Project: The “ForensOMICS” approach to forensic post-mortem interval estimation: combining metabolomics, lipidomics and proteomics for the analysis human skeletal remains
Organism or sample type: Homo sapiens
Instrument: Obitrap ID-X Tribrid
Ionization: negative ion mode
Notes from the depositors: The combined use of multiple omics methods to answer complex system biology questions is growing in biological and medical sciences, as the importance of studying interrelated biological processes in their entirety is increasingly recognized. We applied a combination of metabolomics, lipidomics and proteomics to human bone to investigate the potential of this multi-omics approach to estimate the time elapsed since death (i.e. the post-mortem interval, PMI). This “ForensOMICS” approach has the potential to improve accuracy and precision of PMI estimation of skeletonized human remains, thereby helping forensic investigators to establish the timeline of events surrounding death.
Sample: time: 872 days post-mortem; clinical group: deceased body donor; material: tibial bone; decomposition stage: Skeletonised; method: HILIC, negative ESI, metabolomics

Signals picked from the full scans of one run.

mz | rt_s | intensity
1073.855 | 201 | 7.3e4
542.449 | 201 | 6.9e4
583.476 | 201 | 5.8e4
609.390 | 201 | 5.8e4
380.293 | 201 | 5.5e4
1180.930 | 201 | 5.3e4
549.196 | 201 | 5.1e4
927.694 | 201 | 4.5e4
569.335 | 201 | 2.3e5
468.313 | 201 | 2.3e5
636.518 | 201 | 2.0e5
403.287 | 201 | 1.9e5
402.161 | 201 | 1.8e5
455.248 | 201 | 1.8e5
558.415 | 201 | 1.8e5
381.193 | 201 | 1.7e5
539.430 | 201 | 1.7e5
589.482 | 201 | 1.6e5
729.623 | 201 | 1.5e5
899.731 | 201 | 1.4e5
740.602 | 201 | 1.4e5
527.288 | 201 | 1.3e5
612.485 | 201 | 1.2e5
907.735 | 201 | 1.1e5
1167.933 | 201 | 1.1e5
687.577 | 201 | 1.1e5
760.516 | 201 | 1.1e5
676.549 | 201 | 1.0e5
641.374 | 201 | 9.9e4
763.573 | 201 | 9.9e4
527.314 | 201 | 9.1e4
507.349 | 201 | 9.1e4
411.382 | 201 | 8.8e4
589.517 | 201 | 8.7e4
602.441 | 201 | 7.5e4
662.535 | 201 | 7.3e4
721.562 | 201 | 6.1e4
419.351 | 201 | 6.1e4
359.261 | 201 | 5.5e4
652.483 | 201 | 5.2e4
